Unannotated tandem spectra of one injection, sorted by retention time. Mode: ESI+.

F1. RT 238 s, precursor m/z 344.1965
183.083:11  263.026:23  283.114:4  284.227:15  285.305:100  286.214:6  312.187:4  326.332:11  327.301:30

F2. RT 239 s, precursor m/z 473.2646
162.998:26  199.021:100  357.146:69  361.156:38  391.176:52  409.174:45  417.217:71  437.265:82  437.342:42  455.351:71

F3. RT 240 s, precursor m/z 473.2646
199.008:7  245.115:7  391.066:13  413.133:17  415.227:20  417.230:16  429.054:9  437.173:69  454.181:7  455.321:100

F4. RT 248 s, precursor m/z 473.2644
199.105:8  388.148:14  400.356:10  401.197:10  412.841:20  415.227:34  417.256:34  435.213:9  437.223:100  455.388:16

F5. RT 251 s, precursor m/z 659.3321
182.064:56  200.050:14  478.274:35  479.242:12  599.167:15  601.045:22  601.928:14  641.191:10  642.407:9  659.332:100

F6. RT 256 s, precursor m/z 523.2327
438.295:10  441.047:7  462.917:21  465.161:100  479.357:10  485.277:8  491.571:7  504.556:31  505.502:21  506.343:7

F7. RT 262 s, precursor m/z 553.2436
465.218:36  466.292:29  493.081:5  495.216:100  535.438:6

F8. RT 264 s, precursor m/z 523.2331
256.301:5  441.095:5  463.130:18  465.231:100  479.384:5  496.820:5  504.575:22  505.472:10

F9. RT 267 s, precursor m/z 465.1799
387.146:52  408.092:12  409.072:100  433.107:85  447.279:4

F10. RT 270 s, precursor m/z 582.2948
195.042:32  313.120:6  369.183:16  439.128:74  495.190:100

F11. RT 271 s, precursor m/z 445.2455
317.169:14  329.282:14  363.039:34  385.212:36  387.014:18  399.423:18  409.414:36  427.381:100  428.317:12  429.230:48

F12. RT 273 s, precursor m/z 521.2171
264.309:27  409.181:6  461.277:7  463.239:5  485.313:7  502.528:100  503.518:61  504.289:6

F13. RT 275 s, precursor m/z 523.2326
355.280:9  438.073:5  441.018:18  459.433:5  463.169:24  465.140:100  485.295:13  491.359:20  504.717:37  505.472:5

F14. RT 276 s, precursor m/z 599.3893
184.112:54  216.064:36  298.137:100  302.122:14  385.221:21  459.210:5  467.305:18  499.258:50  517.180:5  539.108:9

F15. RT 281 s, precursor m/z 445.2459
235.010:23  239.083:15  319.207:15  322.330:17  333.218:20  363.097:57  371.180:18  409.767:53  427.343:100  429.119:56

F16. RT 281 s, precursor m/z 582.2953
195.041:18  313.120:8  369.182:27  439.128:59  495.190:100

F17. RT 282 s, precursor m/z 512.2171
184.149:23  311.386:5  312.305:7  426.980:7  440.413:9  454.254:8  493.475:7  494.339:81  495.325:100  503.449:7

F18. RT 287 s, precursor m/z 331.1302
83.073:8  175.031:59  231.033:31  253.040:6  271.138:10  275.101:100  285.328:7  295.184:6  298.983:11  313.277:58

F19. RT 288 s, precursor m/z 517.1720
373.188:17  374.209:15  432.079:14  434.985:10  457.223:32  459.034:33  481.372:26  499.317:100  500.297:36  508.819:14

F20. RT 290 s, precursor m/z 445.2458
358.278:15  362.961:69  385.126:48  388.129:15  401.073:16  409.363:58  427.303:100  428.386:30  429.211:66  437.149:24

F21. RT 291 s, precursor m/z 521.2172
95.085:10  128.954:12  139.111:16  189.161:9  264.269:100  265.273:15  280.264:43  434.244:9  502.498:96  503.502:51

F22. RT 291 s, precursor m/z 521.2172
279.267:7  280.208:8  347.358:15  439.113:5  461.222:8  463.073:7  485.404:5  502.509:100  503.513:49  504.402:7

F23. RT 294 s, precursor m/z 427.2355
269.236:52  315.312:25  345.031:62  367.172:19  369.184:46  382.711:14  391.293:17  409.366:100  410.364:23  418.843:21

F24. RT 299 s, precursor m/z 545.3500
128.953:46  163.052:18  164.102:22  210.786:20  224.111:19  320.921:19  375.180:49  377.197:100  395.207:31  483.708:18

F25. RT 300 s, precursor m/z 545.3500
377.267:21  391.438:32  423.343:65  437.383:54  455.409:20  463.167:35  485.099:45  487.308:41  526.575:25  527.436:100

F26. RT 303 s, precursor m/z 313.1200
83.079:25  198.096:18  253.272:60  257.057:100  263.254:46  267.220:24  277.272:25  281.237:72  295.179:81  299.272:35

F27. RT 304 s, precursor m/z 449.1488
147.117:4  260.992:28  337.024:53  393.086:100  449.149:38

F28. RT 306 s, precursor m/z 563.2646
478.966:8  481.057:16  503.185:13  504.596:10  505.337:22  507.062:100  518.623:11  544.466:26  545.424:41  546.168:8

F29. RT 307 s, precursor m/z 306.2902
201.880:20  207.195:22  220.848:100  225.154:22  246.291:20  247.165:29  262.288:18  263.016:24  265.092:31  289.238:41

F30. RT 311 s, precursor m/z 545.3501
375.183:26  423.339:50  437.313:31  460.996:26  484.986:64  487.125:64  489.081:35  526.692:24  527.367:100  528.382:23

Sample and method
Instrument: LTQ Velos ETD
This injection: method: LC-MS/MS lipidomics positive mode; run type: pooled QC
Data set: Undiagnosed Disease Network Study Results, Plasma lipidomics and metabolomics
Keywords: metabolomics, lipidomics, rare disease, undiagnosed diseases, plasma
